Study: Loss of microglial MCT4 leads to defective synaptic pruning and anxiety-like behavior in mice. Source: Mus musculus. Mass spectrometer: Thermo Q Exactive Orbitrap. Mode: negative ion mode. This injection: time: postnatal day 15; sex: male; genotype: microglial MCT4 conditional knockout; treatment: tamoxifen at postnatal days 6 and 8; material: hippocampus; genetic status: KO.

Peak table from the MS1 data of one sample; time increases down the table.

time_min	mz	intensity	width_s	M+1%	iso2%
1.32	142.061	3.6e3	9	-	-
1.32	99.055	3.6e3	7	-	-
1.32	162.980	3.2e3	6	-	-
1.33	97.003	1.1e4	40	-	-
1.33	109.003	4.6e3	16	-	-
1.35	156.000	1.2e4	56	-	-
1.35	128.045	5.0e3	23	-	-
1.35	114.979	4.6e3	4	-	-
1.35	162.917	4.2e3	4	-	-
1.36	93.000	4.4e3	6	-	-
1.36	202.996	4.0e3	4	-	-
1.36	218.925	3.2e3	6	-	-
1.37	94.976	6.1e3	34	-	-
1.37	118.941	5.2e3	38	-	-
1.37	67.029	4.7e3	45	-	-
1.37	113.988	3.6e3	3	-	-
1.37	74.960	3.2e3	5	-	-
1.38	168.910	3.1e4	41	-	-
1.38	90.018	1.5e4	49	-	-
1.38	241.082	1.4e4	7	-	-
1.38	76.986	8.8e3	21	-	-
1.38	216.853	7.4e3	37	-	-
1.38	237.870	4.9e3	8	-	-
1.38	184.949	4.0e3	14	-	-
1.38	153.066	3.4e3	4	-	-
1.40	100.998	5.1e4	4	-	-
1.40	99.990	8.1e3	8	-	-
1.42	224.973	6.1e3	19	-	-
1.42	190.929	4.7e3	13	-	-
1.42	216.991	3.8e3	7	-	-
1.42	143.914	3.5e3	3	-	-
1.42	125.059	3.1e3	5	-	-
1.43	168.947	4.8e4	42	-	-
1.43	112.998	3.9e3	9	-	-
1.43	188.962	3.5e3	6	-	-
1.44	202.979	4.3e3	9	-	-
1.44	186.899	3.6e3	9	-	-
1.45	194.981	1.2e4	20	-	-
1.45	148.961	5.1e3	16	-	-
1.45	136.990	4.4e3	5	-	-
1.45	118.950	3.9e3	3	-	-
1.45	146.995	3.9e3	7	-	-
1.45	116.024	3.5e3	5	-	-
1.45	92.032	3.3e3	9	-	-
1.45	170.944	3.1e3	5	-	-
1.45	222.976	2.9e4	23	-	-
1.45	156.942	1.8e4	43	-	-
1.45	202.002	4.0e3	13	-	-
1.45	131.983	3.4e3	7	-	-
1.46	206.949	6.1e3	24	-	-
1.46	183.909	5.3e3	18	-	-
1.46	178.984	4.9e3	18	-	-
1.46	214.984	4.1e3	7	-	-
1.46	233.867	3.7e3	4	-	-
1.47	73.015	9.9e3	48	-	-
1.47	215.009	5.1e3	8	-	-
1.47	188.979	4.4e3	11	-	-
1.47	364.933	3.4e3	4	-	-
1.50	236.991	1.6e4	21	-	-
1.50	187.918	6.5e3	34	-	-
1.50	93.000	3.6e3	6	-	-
1.50	238.912	3.4e3	5	-	-
1.51	210.958	2.8e4	41	-	-
1.51	169.907	2.7e4	42	-	-
1.51	229.929	1.6e4	40	-	-
1.51	180.965	1.5e4	21	-	-
1.51	172.885	1.4e4	42	-	-
1.51	212.916	1.0e4	47	-	-
1.51	175.995	9.5e3	47	-	-
1.51	192.933	8.3e3	16	-	-
1.51	164.968	8.2e3	28	-	-
1.51	312.095	5.4e3	4	-	-
1.51	161.011	5.1e3	24	-	-
1.51	326.110	4.9e3	4	-	-
1.51	199.133	4.4e3	9	-	-
1.51	111.044	4.1e3	2	-	-
1.51	227.040	3.8e3	8	-	-
1.51	74.992	9.9e3	16	-	-
1.51	211.904	5.1e3	15	-	-
1.51	181.008	2.9e3	3	-	-
1.52	196.943	4.5e4	42	-	-
1.52	159.014	3.2e4	23	-	-
1.52	150.937	2.4e4	42	-	-
1.52	152.970	1.8e4	18	-	-
1.52	102.987	1.4e4	23	-	-
1.52	170.905	1.1e4	36	-	-
1.52	154.910	5.1e3	34	-	-
1.52	94.982	5.1e3	6	-	-
1.52	158.958	4.5e3	15	-	-
1.52	173.056	3.6e3	4	-	-
1.52	162.971	3.3e3	7	-	-
1.53	189.006	1.8e4	25	-	-
1.53	188.009	1.5e4	26	-	-
1.53	117.003	1.2e4	21	-	-
1.53	198.900	1.0e4	14	-	-
1.53	164.938	9.8e3	39	-	-
1.53	146.996	5.7e3	9	-	-
1.53	288.973	4.2e3	10	-	-
1.53	223.118	3.6e3	14	-	-
1.54	134.959	9.4e3	28	-	-
1.54	144.974	4.4e3	4	-	-
1.54	176.933	4.3e3	17	-	-
1.55	200.968	8.9e3	47	-	-
1.55	223.976	4.7e3	23	-	-
1.55	162.917	4.5e3	8	-	-
1.55	218.925	4.0e3	12	-	-
1.55	240.932	3.5e3	11	-	-
1.55	136.954	3.2e3	4	-	-
1.56	194.960	9.1e3	51	-	-
1.56	234.944	7.9e3	21	-	-
1.56	198.953	5.9e3	44	-	-
1.56	136.990	4.9e3	6	-	-
1.56	108.936	4.7e3	29	-	-
1.56	94.976	4.7e3	8	-	-
1.57	130.982	2.9e4	23	-	-
1.57	262.939	1.3e4	17	-	-
1.57	91.002	9.4e3	39	-	-
1.57	134.938	6.9e3	44	-	-
1.57	141.984	5.5e3	29	-	-
1.57	137.936	4.4e3	6	-	-
1.57	116.919	4.3e3	5	-	-
1.57	116.078	4.0e3	17	-	-
1.57	135.956	2.4e4	28	-	-
1.57	252.969	1.5e4	46	-	-
1.57	212.932	6.5e3	16	-	-
1.57	253.915	5.2e3	22	-	-
1.57	128.045	4.2e3	8	-	-
1.57	112.998	4.0e3	7	-	-
1.57	114.055	3.7e3	4	-	-
1.58	193.962	3.4e4	48	-	-
1.58	210.921	2.5e4	46	-	-
1.58	228.964	2.2e4	25	-	-
1.58	132.943	1.6e4	49	-	-
1.58	179.946	1.4e4	14	-	-
1.58	186.953	1.1e4	48	-	-
1.58	93.945	1.0e4	14	-	-
1.58	276.955	7.0e3	31	-	-
1.58	105.018	6.4e3	49	-	-
1.58	256.910	5.3e3	16	-	-
1.58	256.995	5.0e3	21	-	-
1.59	144.998	4.0e4	23	-	-
1.59	238.954	3.9e4	46	-	-
1.59	242.979	1.2e4	23	-	-
1.59	220.929	9.6e3	15	-	-
1.59	147.963	8.5e3	20	-	-
1.59	109.940	8.2e3	32	-	-
1.59	281.910	7.9e3	12	-	-
1.59	200.880	7.0e3	47	-	-
1.59	272.938	6.2e3	36	-	-
1.59	274.883	5.5e3	26	-	-
1.59	295.925	5.5e3	17	-	-
1.59	116.053	5.1e3	36	-	-
1.59	130.094	4.7e3	23	-	-
1.59	163.061	4.6e3	6	-	-
1.59	232.946	4.5e3	6	-	-
1.59	160.014	4.2e3	17	-	-
1.59	280.920	4.1e3	7	-	-
1.59	184.949	4.1e3	9	-	-
1.59	252.917	3.9e3	8	-	-
1.60	173.994	1.2e4	25	-	-
1.60	161.979	1.2e4	50	-	-
1.60	189.979	9.0e3	19	-	-
1.60	318.965	7.0e3	22	-	-
1.60	274.957	5.6e3	18	-	-
1.60	185.081	3.9e3	18	-	-
1.60	252.925	3.9e3	4	-	-
1.60	261.950	3.4e3	4	-	-
1.61	239.899	9.1e3	11	-	-
1.61	122.958	5.5e3	27	-	-
1.61	280.912	5.3e3	8	-	-
1.61	237.974	4.6e3	6	-	-
1.61	275.881	4.5e3	15	-	-
1.61	246.962	4.3e3	14	-	-
1.62	211.918	1.6e4	48	-	-
1.62	248.924	1.3e4	13	-	-
1.62	270.942	1.3e4	44	-	-
1.62	152.914	1.2e4	32	-	-
1.62	202.977	6.7e3	43	-	-
1.62	145.999	5.6e3	19	-	-
1.62	212.937	4.7e3	6	-	-
1.62	204.951	3.6e3	14	-	-
1.63	197.903	1.8e4	23	-	-
1.63	171.923	5.6e3	17	-	-
1.63	218.982	5.3e3	27	-	-
1.63	162.980	4.3e3	13	-	-
1.63	294.927	3.8e3	3	-	-
1.63	260.952	3.7e3	3	-	-
1.63	208.960	2.7e4	23	-	-
1.63	214.948	2.4e4	14	-	-
1.63	196.905	2.2e4	25	-	-
1.63	153.912	2.0e4	29	-	-
1.63	215.913	1.9e4	28	-	-
1.63	276.919	1.4e4	9	-	-
1.63	304.950	1.4e4	14	-	-
1.63	88.002	1.2e4	54	-	-
1.63	150.953	9.6e3	23	-	-
1.63	258.922	8.4e3	26	-	-
1.63	308.907	8.3e3	9	-	-
1.63	322.923	7.6e3	14	-	-
1.63	247.934	7.1e3	12	-	-
